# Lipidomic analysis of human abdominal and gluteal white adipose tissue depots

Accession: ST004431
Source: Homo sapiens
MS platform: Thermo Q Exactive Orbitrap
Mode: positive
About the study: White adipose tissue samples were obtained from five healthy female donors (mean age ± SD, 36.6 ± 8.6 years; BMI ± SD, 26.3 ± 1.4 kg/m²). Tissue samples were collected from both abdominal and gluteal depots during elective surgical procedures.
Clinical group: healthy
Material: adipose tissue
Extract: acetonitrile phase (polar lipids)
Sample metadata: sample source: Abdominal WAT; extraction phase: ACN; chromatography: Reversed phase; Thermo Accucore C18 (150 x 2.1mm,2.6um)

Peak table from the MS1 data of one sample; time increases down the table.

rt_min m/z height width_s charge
31.96 409.2723 6.9e4 21 -
32.00 447.2792 3.0e5 841 -
32.00 252.9976 1.9e5 566 -
32.00 363.3111 9.2e4 1084 -
32.00 267.1582 8.4e4 886 -
32.00 280.2357 5.8e4 29 -
32.05 390.3223 6.2e4 43 -
32.09 818.7821 2.0e5 202 -
32.09 429.2618 1.7e5 393 -
32.09 450.8964 9.2e4 244 -
32.09 659.5149 7.2e4 24 -
32.09 586.8715 6.9e4 58 -
32.09 282.2796 6.9e4 61 -
32.09 846.4862 6.3e4 48 -
32.14 336.1292 3.3e5 774 -
32.14 306.2431 5.8e4 45 -
32.14 437.3463 5.1e4 43 -
32.18 886.7688 1.5e5 197 -
32.18 385.2354 1.4e5 643 -
32.18 557.4459 8.7e4 758 -
32.18 325.2375 7.3e4 58 -
32.18 633.8071 6.2e4 24 -
32.18 537.1677 6.0e4 32 -
32.22 430.2437 2.0e5 284 -
32.22 269.1367 6.9e4 106 -
32.22 1090.7325 6.4e4 19 -
32.27 350.9876 2.1e5 340 -
32.27 311.2571 1.2e5 1003 -
32.27 675.4154 6.3e4 29 -
32.27 267.2323 5.9e4 27 -
32.27 614.5733 5.4e4 24 -
32.31 284.9106 2.0e5 668 3
32.31 470.3336 9.3e4 652 -
32.31 286.9076 7.3e4 364 -
32.31 1024.7413 6.2e4 19 -
32.36 558.8579 3.6e5 226 -
32.36 556.9441 1.2e5 244 -
32.36 497.4253 1.0e5 641 -
32.36 894.8114 6.7e4 19 -
32.36 267.1209 6.3e4 16 -
32.36 687.2024 5.8e4 21 -
32.40 437.8761 3.1e5 1095 -
32.40 674.4123 1.5e5 670 -
32.40 296.2307 6.3e4 21 -
32.45 425.2157 3.2e5 1225 -
32.45 1022.7446 8.3e4 178 -
32.45 385.1786 5.9e4 13 -
32.49 394.3023 2.3e5 1025 -
32.49 709.8261 2.0e5 266 -
32.49 643.8358 9.5e4 21 -
32.49 493.1229 8.5e4 13 -
32.49 692.9181 7.2e4 61 -
32.49 352.2466 7.0e4 149 -
32.49 711.8235 6.3e4 58 -
32.54 349.0606 2.6e5 574 -
32.54 348.9907 2.2e5 489 -
32.54 313.3663 1.5e5 1365 -
32.54 845.8008 1.3e5 213 -
32.54 913.7876 1.2e5 162 -
32.54 303.1582 8.6e4 393 -
32.54 623.3049 8.3e4 311 -
32.54 981.7755 7.7e4 96 -
32.54 610.5414 6.6e4 21 -
32.58 379.9171 4.6e5 236 -
32.58 299.1106 4.4e5 316 -
32.58 964.7856 4.2e5 16 -
32.58 719.8551 3.9e5 24 -
32.58 787.8424 3.8e5 16 -
32.58 1032.7728 3.4e5 13 -
32.58 343.2956 3.1e5 353 -
32.58 332.3317 3.1e5 555 -
32.58 923.8163 2.5e5 13 -
32.58 340.3579 2.4e5 215 -
32.58 417.3460 2.2e5 205 1
32.58 311.9295 2.1e5 319 -
32.58 1168.7479 1.9e5 11 -
32.58 898.7963 1.6e5 24 -
32.58 966.7833 1.6e5 16 -
32.58 479.2626 1.6e5 194 -
32.58 281.1741 1.4e5 1289 -
32.58 342.3736 1.4e5 585 -
32.58 258.1364 1.3e5 236 -
32.58 289.1781 1.0e5 404 -
32.58 319.2251 8.8e4 694 -
32.58 362.2263 7.9e4 90 -
32.62 873.3346 4.8e5 8 -
32.62 528.9127 4.6e5 13 -
32.62 805.3470 4.5e5 8 -
32.62 474.9408 4.2e5 13 -
32.62 596.9002 4.0e5 13 -
32.62 365.2777 3.6e5 13 -
32.62 771.3532 3.6e5 8 -
32.62 833.8250 3.4e5 11 -
32.62 799.8311 3.4e5 11 -
32.62 664.8873 3.3e5 13 -
32.62 542.9286 3.2e5 16 -
32.62 392.9373 3.1e5 13 -
32.62 855.8290 3.0e5 16 -
32.62 765.8373 3.0e5 11 -
32.62 732.8744 2.9e5 13 -
32.62 731.8436 2.6e5 11 -
32.62 678.9027 2.6e5 13 -
32.62 610.9157 2.5e5 13 -
32.62 1100.7592 2.4e5 11 -
32.62 901.8122 2.3e5 8 -
32.62 814.8776 2.2e5 11 -
32.62 800.8629 2.2e5 13 -
32.62 868.8529 2.2e5 13 -
32.62 697.8503 2.2e5 13 -
32.62 746.8903 2.1e5 11 -
32.62 284.3315 2.1e5 16 -
32.62 304.1547 2.0e5 319 -
32.62 406.9533 2.0e5 24 -
32.62 847.3335 1.9e5 8 -
32.62 991.8032 1.9e5 13 -
32.62 1059.7920 1.8e5 11 -
32.62 779.3457 1.8e5 11 -
32.62 813.3389 1.7e5 11 -
32.62 294.2408 1.7e5 37 -
32.62 819.8511 1.6e5 8 -
32.62 261.1114 1.6e5 21 -
32.62 651.3359 1.4e5 189 -
32.62 457.2763 1.4e5 37 -
32.62 785.8568 1.3e5 11 -
32.62 271.1887 1.1e5 27 -
32.62 608.8781 1.0e5 13 -
32.67 854.8131 4.2e5 11 -
32.67 351.0998 3.8e5 98 1
32.67 786.8258 3.7e5 11 -
32.67 259.1520 2.5e5 27 -
32.67 744.8456 2.4e5 11 -
32.67 255.9784 2.4e5 8 -
32.67 922.8008 2.2e5 8 -
32.67 880.8215 2.2e5 11 -
32.67 807.8225 2.0e5 11 -
32.67 310.9133 2.0e5 11 -
32.67 739.8357 2.0e5 11 -
32.67 317.1153 1.9e5 24 -
32.67 1058.7750 1.9e5 8 -
32.67 990.7877 1.8e5 8 -
32.67 909.8034 1.7e5 11 -
32.67 459.9411 1.7e5 8 -
32.67 257.1365 1.5e5 32 -
32.67 943.7974 1.4e5 11 -
32.67 936.8394 1.3e5 11 -
32.67 977.7899 1.2e5 11 -
32.67 315.1784 1.2e5 16 -
32.71 272.9449 4.6e5 27 -
32.71 776.8084 4.6e5 13 -
32.71 844.7959 3.3e5 13 -
32.71 980.7710 2.5e5 11 -
32.71 476.9081 2.2e5 24 -
32.71 340.9323 2.2e5 27 -
32.71 399.1788 2.1e5 19 -
32.71 1048.7582 2.1e5 11 -
32.71 773.8292 1.8e5 11 -
32.71 257.1475 1.4e5 16 -
32.71 1116.7463 1.4e5 11 -
32.71 452.8453 1.1e5 19 -
32.71 875.8116 1.1e5 11 -
32.71 705.8422 1.1e5 11 -
32.71 520.8331 1.1e5 16 -
32.71 316.8699 1.0e5 22 -
32.76 408.9203 3.0e5 24 -
32.76 544.8953 2.0e5 21 -
32.76 680.8701 1.4e5 16 -
32.76 748.8569 1.3e5 13 -
32.76 252.1602 8.5e4 35 -
32.76 314.0980 8.2e4 14 -
32.76 258.1107 6.6e4 16 -
32.80 612.8826 1.7e5 19 -
32.80 292.1718 9.9e4 16 -
32.80 782.7669 8.3e4 14 -
32.80 850.7523 6.2e4 11 -
32.80 918.7398 5.8e4 11 -
32.80 252.1238 5.4e4 30 -
32.85 578.8033 1.3e5 16 -
32.85 646.7895 9.4e4 16 -
32.85 714.7784 9.3e4 16 -
32.85 618.8399 8.8e4 16 -
32.85 686.8271 8.1e4 13 -
32.85 754.8137 7.6e4 13 -
32.85 822.8009 6.0e4 11 -
32.85 696.8472 6.0e4 19 -
32.85 655.8159 4.9e4 22 -
32.85 664.6211 4.7e4 19 -
32.85 629.4008 4.2e4 19 -
32.85 385.8738 3.5e4 19 -
32.85 647.0106 3.4e4 30 -
32.85 594.7783 3.0e4 14 -
32.85 317.8862 2.9e4 16 -
32.85 416.3186 2.6e4 52 -
32.89 374.8400 2.3e5 19 -
32.89 442.8279 2.2e5 19 -
32.89 510.8157 1.6e5 19 -
32.89 482.8650 1.3e5 19 -
32.89 550.8525 1.2e5 19 -
32.89 254.1394 1.1e5 41 -
32.89 516.7725 6.8e4 16 -
32.89 652.7479 5.6e4 11 -
32.89 770.7927 5.5e4 11 -
32.89 623.0633 5.4e4 46 -
32.89 630.4014 4.9e4 71 -
32.89 624.7960 4.8e4 14 -
32.89 608.2208 4.7e4 33 3
32.89 673.4271 4.7e4 19 -
32.89 584.7605 4.6e4 11 -
32.89 638.2055 4.4e4 16 -
32.89 255.0636 4.1e4 24 -
32.89 691.2373 4.0e4 49 -
32.89 593.5454 4.0e4 38 -
32.89 682.4323 3.7e4 41 -
32.89 726.4587 3.6e4 35 -
32.89 571.5324 3.3e4 41 -
32.89 717.6530 3.0e4 44 -
32.89 682.0304 2.9e4 30 -
32.94 306.8525 3.3e5 22 -
32.94 284.8706 2.7e5 25 -
32.94 346.8892 1.7e5 24 -
32.94 414.8774 1.6e5 22 1
32.94 492.8856 1.4e5 22 -
32.94 566.8299 1.0e5 19 -
32.94 560.8726 9.9e4 27 -
32.94 426.8024 9.6e4 19 -
32.94 420.8342 8.7e4 16 -
32.94 448.7844 8.2e4 19 -
32.94 634.8177 7.8e4 16 -
32.94 608.3873 6.7e4 68 -
32.94 488.8217 6.7e4 16 -
32.94 556.8093 6.0e4 14 -
32.94 640.7737 5.3e4 14 -
32.94 702.8044 5.0e4 19 -
32.94 699.8420 4.3e4 27 -
32.94 682.2318 4.2e4 46 -
32.94 708.7613 4.1e4 14 -
32.94 390.8141 3.8e4 11 -
32.94 708.8485 3.5e4 41 -
32.94 308.8483 3.2e4 14 -
32.94 674.8543 2.8e4 16 -
32.94 348.8863 2.7e4 19 -
32.94 460.8702 2.6e4 16 -
32.98 278.9016 1.6e5 30 -
32.98 498.8422 1.2e5 22 -
32.98 404.8203 1.1e5 22 -
32.98 352.8458 1.1e5 25 -
32.98 504.7990 9.9e4 19 -
32.98 572.7865 6.4e4 22 -
32.98 538.8789 5.2e4 30 -
32.98 322.8265 4.3e4 22 -
32.98 622.8963 4.2e4 63 -
32.98 606.8667 3.9e4 19 -
32.98 664.8224 3.7e4 33 -
32.98 630.5670 3.5e4 57 -
32.98 615.5585 3.5e4 63 -
32.98 578.8710 3.4e4 25 -
32.98 717.4532 3.2e4 33 -
32.98 726.2579 3.1e4 55 -
32.98 524.7726 3.1e4 14 -
32.98 700.0432 3.0e4 27 -
32.98 528.8571 3.0e4 14 -
32.98 454.9135 2.7e4 11 -
32.98 354.8425 2.5e4 14 -
32.98 761.6798 2.3e4 41 -
32.98 502.7899 2.1e4 14 -
33.03 436.8111 1.1e5 27 -
33.03 382.8381 1.0e5 27 -
33.03 544.8359 7.3e4 25 -
33.03 330.8636 5.8e4 27 -
33.03 612.8233 5.2e4 25 -
33.03 680.8105 4.8e4 19 -
33.03 510.7552 4.7e4 16 -
33.03 691.0373 4.3e4 30 -
33.03 578.7428 3.9e4 16 -
33.03 708.6471 3.6e4 47 -
33.03 637.5717 3.4e4 95 3
33.03 300.8446 3.4e4 19 -
33.03 744.0693 3.4e4 30 -
33.03 618.7793 3.4e4 16 -
33.03 696.7881 3.0e4 22 -
33.03 440.8719 2.8e4 14 -
33.03 386.9260 2.7e4 11 -
33.03 659.5849 2.4e4 30 3
33.03 686.7663 2.3e4 16 -
33.07 476.8486 8.5e4 33 -
33.07 482.8050 5.0e4 27 -
33.07 270.9717 4.4e4 41 -
33.07 550.7920 4.4e4 27 -
33.07 637.7382 3.7e4 66 -
33.07 644.9090 3.6e4 79 -
33.07 280.8987 3.2e4 14 -
33.07 404.8076 2.9e4 25 -
33.07 446.8285 2.9e4 22 -
33.07 488.7732 2.7e4 25 -
33.07 562.7165 2.7e4 19 -
33.07 743.8691 2.5e4 25 -
33.07 278.8626 2.3e4 14 -
33.07 556.7479 2.2e4 16 -
33.07 259.1186 1.9e4 57 -
33.12 402.9035 1.1e5 71 -
33.12 408.8610 7.8e4 33 -
33.12 470.8920 7.1e4 44 -
33.12 420.7845 6.6e4 52 -
33.12 414.8173 4.4e4 30 -
33.12 593.7127 4.0e4 66 -
33.12 615.8931 3.9e4 66 -
33.12 673.6272 3.2e4 22 -
33.12 690.8337 3.2e4 49 -
33.12 634.7571 3.1e4 35 -
33.12 420.9012 2.9e4 30 -
33.12 522.8399 2.7e4 41 -
33.12 322.9342 2.6e4 33 -
33.12 388.3066 2.0e4 44 -
33.12 299.1489 1.9e4 16 -
33.12 758.5715 1.9e4 14 -
33.16 334.9156 1.2e5 77 -
33.16 300.0249 5.0e4 57 -
33.16 566.7698 4.8e4 57 -
33.16 384.7970 2.7e4 57 -
33.16 572.7260 2.5e4 30 -
33.16 590.8276 2.4e4 14 -
33.16 496.7706 2.3e4 11 -
33.16 680.7487 2.3e4 27 -
33.16 360.8933 2.1e4 33 -
33.21 601.0505 4.0e4 46 -
33.21 381.8992 4.0e4 60 -
33.21 400.9297 3.8e4 47 -
33.21 645.0763 3.3e4 68 -
33.21 540.7346 3.2e4 27 -
33.21 376.8211 3.0e4 57 -
33.21 341.8621 3.0e4 90 -
33.21 600.8505 2.6e4 55 -
33.21 458.8609 2.3e4 27 -
33.21 696.7274 2.3e4 19 -
33.21 340.8732 2.1e4 27 -
33.21 300.8353 2.0e4 49 -
33.21 372.3112 1.8e4 22 -
33.25 398.8027 6.0e4 60 -
33.25 357.9558 3.0e4 79 -
33.25 674.7914 2.7e4 63 -
33.25 373.9690 2.5e4 38 -
33.30 307.9548 4.8e4 66 -
33.30 313.9112 4.3e4 57 -
33.30 284.9387 3.8e4 74 -
33.30 690.7710 2.9e4 98 -
33.30 315.9087 2.7e4 77 -
33.30 752.8741 2.6e4 38 -
33.30 530.8884 2.5e4 33 -
33.30 518.7522 2.3e4 41 -
33.30 614.5034 2.2e4 38 -
33.30 351.9869 2.2e4 33 -
33.30 416.3020 2.1e4 27 -
33.30 354.9375 2.1e4 33 -
33.30 336.9127 1.9e4 22 -
33.35 326.9859 4.9e4 66 -
33.35 292.9428 4.2e4 57 -
33.35 266.9281 3.8e4 77 -
33.35 612.7592 2.4e4 66 -
33.35 284.2228 2.4e4 57 -
33.39 430.7940 9.6e4 71 -
33.39 464.8745 6.2e4 74 -
33.39 280.9939 3.2e4 44 -
33.39 417.8479 3.1e4 38 -
33.39 667.0898 2.8e4 44 -
33.39 546.8660 2.7e4 71 -
33.39 667.2568 2.5e4 14 -
33.39 628.7399 2.4e4 55 -
33.39 257.9778 2.2e4 27 -
33.39 371.8657 2.0e4 36 -
33.39 340.2601 1.9e4 22 -
33.44 456.9443 3.6e4 71 -
33.44 358.8828 3.1e4 60 -
33.44 316.9293 2.4e4 47 -
33.44 414.8971 2.1e4 30 -
33.44 358.2958 1.9e4 16 -
33.44 279.1964 1.9e4 22 -
33.48 594.8333 2.5e4 33 -
33.48 332.9416 2.1e4 22 -
33.53 678.7980 2.9e4 84 -
33.53 752.6740 2.7e4 68 -
33.53 436.8799 2.4e4 22 -
33.53 288.1814 2.3e4 95 -
33.53 668.7757 2.3e4 49 -
33.53 600.7881 2.3e4 28 -
33.53 325.9175 2.2e4 46 -
33.53 338.9244 2.1e4 47 -
33.57 376.8721 3.7e4 79 -
33.57 348.9329 3.4e4 87 -
33.57 652.2468 3.3e4 57 -
33.57 459.8476 2.8e4 49 -
33.57 370.9156 2.8e4 55 -
33.57 496.8235 2.5e4 87 -
33.57 616.7669 2.2e4 41 -
33.57 437.9135 2.2e4 33 -
33.57 436.9294 2.0e4 41 -
33.57 264.9673 2.0e4 68 -
33.62 645.2437 3.4e4 44 -
33.62 279.0330 2.7e4 60 -
33.62 684.7540 2.4e4 52 -
33.62 418.3176 1.9e4 19 -
33.67 367.9646 3.9e4 84 -
